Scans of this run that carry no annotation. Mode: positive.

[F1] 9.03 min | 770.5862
strong (>30%): 158.965 226.953
medium (5-30%): 123.047 128.947 208.881 252.872 265.959 294.933 338.909 353.926 362.938 363.921 480.801 727.484

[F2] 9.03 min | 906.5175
strong (>30%): 226.952 362.924 430.915
medium (5-30%): 145.961 158.964 216.919 289.165 321.168 363.923 366.913 428.868 447.894 498.890 537.377

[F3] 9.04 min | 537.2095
strong (>30%): 129.990 158.963 182.196 187.088 222.976 245.165 301.948 316.786 369.209 375.872 383.722 413.984 437.763 441.523

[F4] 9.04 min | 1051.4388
strong (>30%): 537.394 538.397
medium (5-30%): 539.394

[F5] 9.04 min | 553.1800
strong (>30%): 297.729 550.628 551.370 551.387 551.407 551.625
medium (5-30%): 113.943 129.991 139.071 263.227 298.342 299.370 439.952 520.290

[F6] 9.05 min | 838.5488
strong (>30%): 158.964 226.951
medium (5-30%): 129.988 159.971 172.115 226.985 304.735 336.926 362.924 363.931 397.259 430.909 463.881 634.884

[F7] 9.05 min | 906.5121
strong (>30%): 226.953 283.263 362.924 430.907
medium (5-30%): 158.962 174.936 294.938 314.177 364.930 430.958 536.757 538.401 821.616 881.001

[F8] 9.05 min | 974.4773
strong (>30%): 226.952 362.926
medium (5-30%): 219.197 228.958 285.098 292.893 406.880 430.912 432.897 498.903 518.417 909.651 972.668 972.718

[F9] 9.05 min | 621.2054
strong (>30%): 168.934 226.949 240.958 315.050 316.049 333.070 335.059 391.449 409.144 411.142 523.228 577.363 579.329 619.403

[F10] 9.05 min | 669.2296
strong (>30%): 226.948 283.261 311.294 537.387 667.457
medium (5-30%): 137.079 153.000 158.963 159.963 183.205 375.200 446.266 665.444 666.660

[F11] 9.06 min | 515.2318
strong (>30%): 107.960 126.008 128.951 143.015 158.971 172.112 242.908 243.936 312.138 320.962 343.132 347.088 513.408 513.485

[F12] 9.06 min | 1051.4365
strong (>30%): 537.394 538.396
medium (5-30%): 539.396

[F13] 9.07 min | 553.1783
strong (>30%): 237.157 313.174 550.631 551.636
medium (5-30%): 205.059 213.160 226.251 250.192 265.950 266.911 298.352 369.222 516.266 551.372

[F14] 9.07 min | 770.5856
strong (>30%): 226.950
medium (5-30%): 158.965 188.012 189.018 226.978 227.961 287.867 295.091 295.943 354.900 362.935 471.322 565.106 736.417

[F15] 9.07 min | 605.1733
strong (>30%): 537.393 538.395
medium (5-30%): 158.973 197.969 216.925 285.084 296.275 373.156 403.279 519.287 533.414 539.418 580.937 584.339

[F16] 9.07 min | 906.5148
strong (>30%): 158.963 226.953 362.930
medium (5-30%): 129.989 162.052 227.949 252.874 312.141 316.166 342.270 430.910 438.238 460.816 520.885

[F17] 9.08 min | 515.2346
strong (>30%): 115.021 143.016 144.019 158.960 161.030 459.267 498.389 512.781 513.312
medium (5-30%): 172.112 226.949 242.936 344.209 513.402

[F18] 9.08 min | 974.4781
strong (>30%): 226.951 430.914
medium (5-30%): 132.087 151.088 158.968 197.982 227.957 285.121 362.921 394.281 498.894 538.414 702.861 970.676

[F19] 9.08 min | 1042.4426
strong (>30%): 158.963 226.954 294.939 362.927 430.915
medium (5-30%): 226.988 265.963 301.218 377.111 498.897 551.567 566.879 570.874 1039.684

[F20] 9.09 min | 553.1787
strong (>30%): 298.345 313.178 314.181 550.628 551.354 551.617
medium (5-30%): 109.100 158.817 283.252 299.353 483.295 495.234 550.248 551.495

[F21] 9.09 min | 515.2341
strong (>30%): 115.020 133.031 143.018
medium (5-30%): 105.035 107.083 119.012 128.965 151.024 162.995 163.026 207.133 271.190 288.288 438.233

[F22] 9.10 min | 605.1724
strong (>30%): 537.393 538.395
medium (5-30%): 158.964 226.951 330.248 539.389
weak (<5%): 200.969 369.209 400.975 462.363 537.670 538.296 540.399 602.467

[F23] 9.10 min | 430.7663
strong (>30%): 113.090 158.966 199.187 226.952 282.786 309.285 311.297 312.304 313.133 335.232 337.876 374.248
medium (5-30%): 362.218 429.218

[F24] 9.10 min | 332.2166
strong (>30%): 119.087 240.267 241.273 283.818 318.203
medium (5-30%): 144.074 144.900 200.141 304.102 316.186 330.273

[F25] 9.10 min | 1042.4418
strong (>30%): 226.950 362.928 363.933 430.918
medium (5-30%): 106.945 158.966 345.103 378.108 410.464 429.808 498.904 537.396 566.889 567.885

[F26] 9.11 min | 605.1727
strong (>30%): 537.392 538.399
medium (5-30%): 197.977 539.391 603.405
weak (<5%): 298.927 369.200 473.778 538.155 556.950

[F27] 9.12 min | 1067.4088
strong (>30%): 537.390 553.369 554.374
medium (5-30%): 216.921 226.945 263.203 313.179 340.974 380.771 538.398 551.406 552.415 555.367 556.387

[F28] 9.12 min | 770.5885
strong (>30%): 158.963 226.951
medium (5-30%): 191.141 217.926 230.921 265.949 281.944 345.240 362.928 430.912 431.055 533.381 619.857 711.467

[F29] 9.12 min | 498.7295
strong (>30%): 158.963 226.954
medium (5-30%): 107.968 151.953 160.959 161.060 162.942 172.109 172.857 184.895 227.948 283.261 481.962 496.010

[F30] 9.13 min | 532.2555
strong (>30%): 143.018
medium (5-30%): 105.003 106.997 107.968 115.025 133.033 144.023 145.015 158.957 161.024 226.955 242.975 284.342 488.327

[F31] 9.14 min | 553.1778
strong (>30%): 530.661 550.626 551.634
medium (5-30%): 216.930 226.956 249.186 276.921 298.343 313.183 332.256 383.227 415.193 551.346 551.460

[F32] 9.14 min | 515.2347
strong (>30%): 115.023 143.018 161.026
medium (5-30%): 105.003 106.950 122.095 154.093 227.910 260.059 336.795 432.437 498.412 513.436 513.620

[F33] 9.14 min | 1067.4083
strong (>30%): 553.369 554.371
medium (5-30%): 158.973 236.924 244.953 313.184 314.187 537.391 538.402 551.413 552.406 553.300 555.372 556.368

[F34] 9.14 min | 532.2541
strong (>30%): 115.022 143.017
medium (5-30%): 105.001 112.119 145.016 158.966 159.974 161.028 194.181 206.198 258.259 370.374 423.810 530.389

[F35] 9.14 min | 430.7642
strong (>30%): 158.963 213.012 226.951 311.298
medium (5-30%): 284.158 312.307 340.362 367.385 413.730

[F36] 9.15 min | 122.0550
strong (>30%): 106.064 107.071
medium (5-30%): 106.481

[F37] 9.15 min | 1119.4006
strong (>30%): 537.392 538.397
medium (5-30%): 226.951 539.396 540.390
weak (<5%): 473.105

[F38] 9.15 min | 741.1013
strong (>30%): 158.964 226.954 265.960
medium (5-30%): 119.871 159.963 177.979 200.956 260.859 378.899 537.387 538.391 670.886 737.493 738.514

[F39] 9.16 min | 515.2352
strong (>30%): 115.020 143.016
medium (5-30%): 105.002 106.003 128.027 144.017 145.018 145.082 161.026 226.947 241.830 327.222 433.001 513.305

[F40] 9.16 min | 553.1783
strong (>30%): 175.962 226.956 283.250 287.138 298.358 312.159 313.183 313.225 528.636 550.630 550.890 551.119 551.358 551.638

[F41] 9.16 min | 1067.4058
strong (>30%): 553.370 554.372
medium (5-30%): 216.930 226.953 313.174 537.390 539.400 552.413 555.368 556.377
weak (<5%): 314.738 322.887 538.391 551.405

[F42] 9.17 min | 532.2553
strong (>30%): 143.017
medium (5-30%): 96.007 107.967 115.022 116.024 123.118 133.036 141.109 145.018 161.027 179.005 226.953 238.216 329.212

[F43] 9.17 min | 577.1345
strong (>30%): 186.953 240.960 242.959 409.140 411.140 557.309 575.378
medium (5-30%): 128.112 153.989 188.947 224.963 263.192 463.170 574.695

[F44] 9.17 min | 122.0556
strong (>30%): 106.066 107.074 108.076 120.081

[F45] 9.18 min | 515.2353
strong (>30%): 115.022 143.016
medium (5-30%): 105.001 119.013 121.031 133.030 144.017 145.017 161.027
weak (<5%): 107.919 118.024 134.029 226.953 513.620

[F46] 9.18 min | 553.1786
strong (>30%): 127.038 298.355 311.888 313.174 314.186 383.282 432.723 463.247 550.278 550.624 551.389 551.553 551.631
medium (5-30%): 105.001

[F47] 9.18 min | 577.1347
strong (>30%): 117.098 168.938 186.944 224.942 240.960 242.960 409.142 410.150 411.135 557.981 574.442
medium (5-30%): 188.955 225.952 556.965

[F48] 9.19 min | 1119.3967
strong (>30%): 537.394 538.396
medium (5-30%): 401.953 539.396
weak (<5%): 247.085 308.901 347.983 537.312 666.804

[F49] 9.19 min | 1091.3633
strong (>30%): 240.958 409.147 577.332 578.335 579.330
medium (5-30%): 171.077 240.992 241.965 242.954 306.898 397.751 411.142 578.944 580.334

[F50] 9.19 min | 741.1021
strong (>30%): 158.964 226.954 537.396 737.502
medium (5-30%): 124.929 159.963 160.969 170.115 231.091 242.948 430.907 538.386 594.816 737.563

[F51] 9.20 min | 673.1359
strong (>30%): 537.396
medium (5-30%): 156.947 284.269 298.142 313.306 370.194 371.141 524.872 537.306 538.399 601.675 631.693 640.951 670.380

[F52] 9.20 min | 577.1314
strong (>30%): 168.936 222.950 240.961 242.958 371.161 409.153
medium (5-30%): 107.944 170.934 196.947 241.961 335.834 409.191 528.287 528.960

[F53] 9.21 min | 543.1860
strong (>30%): 108.924 162.930 164.932 167.035 180.944 234.954 249.013 261.029 275.046 297.278 341.114 540.354 540.395 541.399

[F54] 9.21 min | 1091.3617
strong (>30%): 409.146 577.331 578.337 579.334
medium (5-30%): 240.958 241.966 242.959 372.180 374.880 408.938 410.154 411.141 442.865 580.333

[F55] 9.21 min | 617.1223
strong (>30%): 240.960 242.956 409.147 577.327 579.335
medium (5-30%): 162.935 168.939 180.944 182.939 208.979 222.945 222.995 231.000 233.013

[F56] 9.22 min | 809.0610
strong (>30%): 107.971 123.067 158.964 184.893 222.002 226.950 234.802 311.940 404.823 460.303 485.157 537.382 538.396 619.329

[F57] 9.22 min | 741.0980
strong (>30%): 135.047 158.963 226.949 409.147 737.518
medium (5-30%): 140.995 234.882 336.725 356.356 410.848 537.356 544.740 593.205 702.240

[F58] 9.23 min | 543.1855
strong (>30%): 162.937 218.993 219.012 220.005 222.978 232.997 234.954 245.020 264.038 329.113 331.119 403.135 540.390 541.389

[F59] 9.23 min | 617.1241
strong (>30%): 162.933 170.940 180.948 190.930 216.982 220.981 240.958 329.112 331.103 409.147 411.153 577.331
medium (5-30%): 134.940 186.953

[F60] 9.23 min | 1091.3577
strong (>30%): 409.147 577.336 578.338 579.330
medium (5-30%): 222.947 240.957 242.958 306.902 410.144 411.143 538.408 576.766 579.125 580.331

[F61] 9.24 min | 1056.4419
strong (>30%): 537.394 538.397 539.396
medium (5-30%): 540.396

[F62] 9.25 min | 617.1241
strong (>30%): 178.946 216.984 218.997 222.982 236.009 240.956 242.956 273.035 329.113 577.330 579.330
medium (5-30%): 153.022 261.064 411.137

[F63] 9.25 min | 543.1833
strong (>30%): 98.863 162.933 184.073 185.895 188.990 218.994 220.977 232.985 235.004 236.955 329.110 330.114 493.120 540.404

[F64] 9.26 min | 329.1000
strong (>30%): 132.944 142.949 162.935 164.933 166.937 170.949 182.941 194.928 209.958 218.973 222.964 222.990 230.997 236.945

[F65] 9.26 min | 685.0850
strong (>30%): 537.395 538.419
medium (5-30%): 173.078 216.922 253.023 263.886 298.994 368.835 422.785 430.948 431.001 503.092 538.406 682.393

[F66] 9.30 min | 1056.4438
strong (>30%): 537.393 538.396 539.396
medium (5-30%): 540.395

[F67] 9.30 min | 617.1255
strong (>30%): 162.932 240.957 409.153 577.329
medium (5-30%): 135.003 160.934 170.933 214.895 232.959 256.865 271.942 327.923 410.154 554.304

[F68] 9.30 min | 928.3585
strong (>30%): 226.949 286.874 345.898 394.774 413.277 414.263 414.438 537.399 537.591 538.393 538.424 538.441 554.379 760.833

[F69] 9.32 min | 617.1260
strong (>30%): 120.921 202.978 220.965 222.943 236.991 238.968 240.958 287.070 307.879 409.143 409.152 432.300 577.324 579.337

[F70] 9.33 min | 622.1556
strong (>30%): 182.943 222.949 224.950 224.986 234.866 241.960 242.959 537.398 542.633 551.085 578.315 579.332 580.355 601.654

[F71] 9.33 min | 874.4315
strong (>30%): 132.004 226.958 265.969 269.871 329.121 342.855 361.257 407.149 482.264 537.330 537.393 538.417 643.684 779.563

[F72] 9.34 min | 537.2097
strong (>30%): 145.010 170.944 228.138 234.983 300.069 329.099 369.206 370.210 379.825 384.908 399.073 408.359 423.208 436.669

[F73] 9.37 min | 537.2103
strong (>30%): 110.975 140.953 154.001 156.914 195.141 214.919 224.882 307.060 339.045 386.197 490.495 500.235 513.602 537.209

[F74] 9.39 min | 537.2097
strong (>30%): 126.956 139.926 234.988 252.972 318.860 359.760 363.158 378.820 385.176 393.794 408.832 409.142 484.740 491.265

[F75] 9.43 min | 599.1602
strong (>30%): 129.064 174.893 235.003 236.996 283.007 297.296 385.173 403.118 403.169 478.128 493.353 509.719 578.147 590.148

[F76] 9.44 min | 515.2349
strong (>30%): 143.016 303.269 352.851 370.155 381.289 406.325 428.863 429.309 496.218 497.749
medium (5-30%): 115.027 218.923 266.907 433.306

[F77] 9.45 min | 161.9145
strong (>30%): 97.968 101.928 101.951 105.964 107.085 126.977 130.068 138.059 148.101
medium (5-30%): 156.938

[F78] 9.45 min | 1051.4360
strong (>30%): 537.391 538.398
medium (5-30%): 143.113 177.944 248.811 336.418 372.659 438.679 473.384 538.479 539.396 755.134 802.591 889.978

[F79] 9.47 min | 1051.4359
strong (>30%): 537.393 538.396
medium (5-30%): 110.998 128.069 149.970 250.932 365.981 383.281 464.952 518.466 539.409 756.354 790.554 831.123

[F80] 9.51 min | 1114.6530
strong (>30%): 194.033 196.031
medium (5-30%): 125.053 135.818 148.996 176.022 192.034 195.035 202.009 204.011 365.099 710.889 881.685 961.401

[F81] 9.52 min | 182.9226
strong (>30%): 97.968 98.978 100.934 101.948 112.959 113.962 114.965 116.974 118.942 126.976 128.951 130.948 155.067 168.921

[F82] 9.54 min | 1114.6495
strong (>30%): 194.035 196.033
medium (5-30%): 134.998 176.024 176.984 178.023 195.038 195.060 197.035 204.031 610.552 788.764 1006.971 1079.151

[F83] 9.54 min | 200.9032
strong (>30%): 96.939 97.994 101.954 112.953 115.976 118.929 128.953 130.066 131.993 137.965 141.982 146.965 155.092 157.074

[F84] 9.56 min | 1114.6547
strong (>30%): 194.035 196.035
medium (5-30%): 151.012 151.990 164.986 166.000 166.097 176.032 193.967 195.036 198.119 204.029 739.210 854.459

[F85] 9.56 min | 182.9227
strong (>30%): 97.970 98.934 98.965 99.948 100.931 101.952 113.966 116.969 119.958 126.970 128.044 134.950 140.955 141.963

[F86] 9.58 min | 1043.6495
strong (>30%): 122.058 122.997 135.040 246.975 715.369 819.607 830.577 1001.886
medium (5-30%): 124.996 151.004 153.002 705.380 722.493 943.996

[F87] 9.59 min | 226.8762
strong (>30%): 100.929 101.946 103.957 105.943 116.973 128.943 136.952 160.911 165.915 167.931 168.928 171.945 183.086 197.064

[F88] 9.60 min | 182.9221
strong (>30%): 97.969 98.894 100.934 101.944 107.071 112.955 113.965 125.058 137.954 177.910
medium (5-30%): 98.963 114.954 119.049 136.946

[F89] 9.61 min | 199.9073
strong (>30%): 96.941 98.986 101.950 112.953 130.955 131.974 132.907 152.958 153.959 156.977 158.096 165.009 174.991 185.111

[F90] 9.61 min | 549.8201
strong (>30%): 115.960 117.954 125.990 186.949 196.135 250.921 262.868 305.134 325.229 339.965 396.275 413.276 432.776 469.167

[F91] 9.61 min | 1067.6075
strong (>30%): 104.952 107.971 146.975 150.990 164.987 166.990 174.981 205.067 554.271 787.474 835.173 842.465 879.777 979.984

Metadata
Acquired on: maXis
Study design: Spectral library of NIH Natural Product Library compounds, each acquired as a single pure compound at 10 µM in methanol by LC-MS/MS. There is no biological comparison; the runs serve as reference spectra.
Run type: standard
Method: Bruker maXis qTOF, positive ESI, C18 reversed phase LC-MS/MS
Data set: NIH Natural Products Library
